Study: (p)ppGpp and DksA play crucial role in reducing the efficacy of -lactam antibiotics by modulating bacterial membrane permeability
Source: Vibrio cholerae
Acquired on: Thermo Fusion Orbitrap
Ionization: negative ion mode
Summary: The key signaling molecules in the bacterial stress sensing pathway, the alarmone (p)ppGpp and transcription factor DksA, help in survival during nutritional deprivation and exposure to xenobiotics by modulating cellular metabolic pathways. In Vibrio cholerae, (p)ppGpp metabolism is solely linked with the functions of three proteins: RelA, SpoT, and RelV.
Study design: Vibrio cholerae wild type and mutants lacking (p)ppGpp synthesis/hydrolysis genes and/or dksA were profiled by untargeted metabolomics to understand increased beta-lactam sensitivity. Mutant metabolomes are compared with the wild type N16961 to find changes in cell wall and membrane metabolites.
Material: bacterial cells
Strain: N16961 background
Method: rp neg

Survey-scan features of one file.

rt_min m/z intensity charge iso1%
8.61 413.026 1.5e4 - -
8.61 371.994 1.5e4 - -
8.61 351.045 1.3e4 - -
8.61 393.976 9.5e3 - -
8.61 498.916 7.6e3 - -
8.64 121.944 3.4e4 - -
8.64 260.997 2.8e4 - -
8.64 514.893 2.4e4 - -
8.64 325.013 1.9e4 - -
8.64 215.922 1.7e4 - -
8.64 463.896 1.7e4 - -
8.64 253.011 1.5e4 - -
8.64 159.979 1.4e4 - -
8.64 170.987 1.3e4 - -
8.64 233.004 1.2e4 - -
8.64 281.006 9.1e3 - -
8.64 393.019 7.3e3 - -
8.64 454.997 6.7e3 - -
8.67 319.039 1.9e4 - -
8.67 227.011 1.8e4 - -
8.67 195.005 1.6e4 - -
8.67 265.011 1.5e4 - -
8.67 436.877 1.4e4 - -
8.67 342.008 1.3e4 - -
8.67 379.931 1.3e4 - -
8.67 309.014 1.2e4 - -
8.67 269.006 1.1e4 - -
8.67 166.924 1.1e4 - -
8.67 316.875 9.7e3 - -
8.67 357.995 9.2e3 - -
8.67 340.900 8.5e3 - -
8.67 277.008 8.2e3 - -
8.70 242.986 3.1e4 - -
8.70 263.012 2.1e4 - -
8.70 278.991 2.0e4 - -
8.70 368.890 1.8e4 - -
8.70 296.890 1.6e4 - -
8.70 537.901 1.6e4 - -
8.70 504.865 1.1e4 - -
8.70 219.005 9.7e3 - -
8.70 487.004 9.6e3 - -
8.70 343.979 8.3e3 - -
8.70 363.029 8.1e3 - -
8.70 317.892 7.1e3 - -
8.73 369.036 3.4e4 - -
8.73 252.991 2.4e4 - -
8.73 286.976 2.4e4 - -
8.73 236.996 2.3e4 - -
8.73 294.999 2.2e4 - -
8.73 218.989 2.2e4 - -
8.73 327.921 2.0e4 - -
8.73 510.882 1.6e4 - -
8.73 445.032 1.2e4 - -
8.76 311.013 3.3e4 - -
8.76 339.009 3.0e4 - -
8.76 469.913 2.3e4 - -
8.76 255.922 1.9e4 - -
8.76 170.944 1.3e4 - -
8.76 396.994 1.2e4 - -
8.76 477.002 8.4e3 - -
8.76 339.987 8.4e3 - -
8.76 595.859 7.8e3 - -
8.79 327.987 3.8e4 - -
8.79 289.008 3.3e4 - -
8.79 348.993 2.3e4 - -
8.79 202.994 1.9e4 - -
8.79 342.003 1.3e4 - -
8.79 312.992 1.3e4 - -
8.79 483.029 9.1e3 - -
8.82 354.984 3.6e4 - -
8.82 292.987 3.3e4 - -
8.82 288.992 3.3e4 - -
8.82 520.910 2.8e4 - -
8.82 269.002 2.5e4 - -
8.82 174.002 2.2e4 - -
8.82 342.984 2.2e4 - -
8.82 463.021 2.0e4 - -
8.82 298.996 1.5e4 - -
8.82 224.979 1.2e4 - -
8.82 375.985 1.2e4 - -
8.82 300.969 1.2e4 - -
8.82 396.891 1.0e4 - -
8.82 249.016 9.7e3 - -
8.82 432.865 7.4e3 - -
8.85 313.120 3.2e4 - -
8.85 383.015 3.1e4 - -
8.85 324.993 2.5e4 - -
8.85 146.961 1.7e4 - -
8.85 317.023 1.7e4 - -
8.85 301.008 1.5e4 - -
8.85 92.928 1.5e4 - -
8.85 235.000 1.2e4 - -
8.85 172.868 1.1e4 - -
8.85 277.011 9.9e3 - -
8.85 386.009 9.4e3 - -
8.88 327.005 2.4e4 - -
8.88 286.992 2.3e4 - -
8.88 347.014 2.0e4 - -
8.88 285.017 1.3e4 - -
8.88 114.990 1.0e4 - -
8.88 101.934 8.8e3 - -
8.88 533.025 8.5e3 - -
8.88 347.034 8.5e3 - -
8.91 433.012 3.7e4 - -
8.91 362.941 3.4e4 - -
8.91 294.954 3.3e4 - -
8.91 322.977 3.0e4 - -
8.91 303.007 3.0e4 - -
8.91 374.907 2.9e4 - -
8.91 250.995 2.6e4 - -
8.91 442.894 2.2e4 - -
8.91 401.042 2.1e4 - -
8.91 353.025 2.1e4 - -
8.91 255.006 2.1e4 - -
8.91 427.021 1.6e4 - -
8.91 270.981 1.6e4 - -
8.91 349.029 1.5e4 - -
8.91 243.956 1.5e4 - -
8.91 99.926 1.2e4 - -
8.91 269.022 1.2e4 - -
8.91 389.025 1.1e4 - -
8.91 369.019 9.8e3 - -
8.91 325.029 9.5e3 - -
8.91 650.869 9.5e3 - -
8.91 511.003 9.2e3 - -
8.94 274.992 3.1e4 - -
8.94 394.976 3.0e4 - -
8.94 415.021 2.5e4 - -
8.94 403.021 2.0e4 - -
8.94 588.898 1.9e4 - -
8.94 254.986 1.9e4 - -
8.94 391.897 1.8e4 - -
8.94 308.916 1.6e4 - -
8.94 300.902 1.5e4 - -
8.94 397.031 1.4e4 - -
8.94 355.004 1.2e4 - -
8.94 311.944 1.1e4 - -
8.94 298.887 1.0e4 - -
8.94 228.903 9.9e3 - -
8.94 275.012 8.8e3 - -
8.94 364.878 7.9e3 - -
8.97 283.001 3.3e4 - -
8.97 323.909 2.9e4 - -
8.97 343.019 2.7e4 - -
8.97 371.015 2.6e4 - -
8.97 220.984 1.9e4 - -
8.97 374.014 1.6e4 - -
8.97 402.985 1.1e4 - -
8.97 446.991 1.0e4 - -
8.97 328.904 9.6e3 - -
8.97 335.034 8.6e3 - -
9.00 104.954 3.5e4 - -
9.00 166.051 2.6e4 - -
9.00 318.999 1.9e4 - -
9.00 417.156 1.8e4 - -
9.00 578.869 1.2e4 - -
9.03 332.998 3.8e4 - -
9.03 344.996 3.0e4 - -
9.03 157.012 2.8e4 - -
9.03 307.019 2.8e4 - -
9.03 267.006 2.2e4 - -
9.03 178.994 8.9e3 - -
9.06 287.012 3.1e4 - -
9.06 367.020 2.8e4 - -
9.06 315.007 2.8e4 - -
9.06 447.027 2.7e4 - -
9.06 221.082 2.5e4 - -
9.06 316.987 1.7e4 - -
9.06 366.984 1.5e4 - -
9.06 359.993 1.5e4 - -
9.06 429.037 1.4e4 - -
9.06 430.929 1.3e4 - -
9.06 461.043 1.3e4 - -
9.06 376.904 1.2e4 - -
9.06 383.051 1.1e4 - -
9.06 352.912 1.1e4 - -
9.06 551.016 1.0e4 - -
9.09 406.996 3.1e4 - -
9.09 319.019 2.5e4 - -
9.09 312.991 2.4e4 - -
9.09 295.002 2.0e4 - -
9.09 321.211 1.6e4 - -
9.09 392.005 1.5e4 - -
9.09 321.014 1.3e4 - -
9.09 459.884 1.3e4 - -
9.09 477.038 1.2e4 - -
9.12 389.006 3.4e4 - -
9.12 162.982 3.1e4 - -
9.12 272.997 3.1e4 - -
9.12 404.981 2.7e4 - -
9.12 339.005 2.7e4 - -
9.12 399.026 2.3e4 - -
9.12 292.983 1.9e4 - -
9.12 240.929 1.8e4 - -
9.12 339.025 1.6e4 - -
9.12 359.013 1.6e4 - -
9.12 385.031 1.6e4 - -
9.12 271.018 1.2e4 - -
9.12 409.031 1.0e4 - -
9.15 335.014 3.3e4 - -
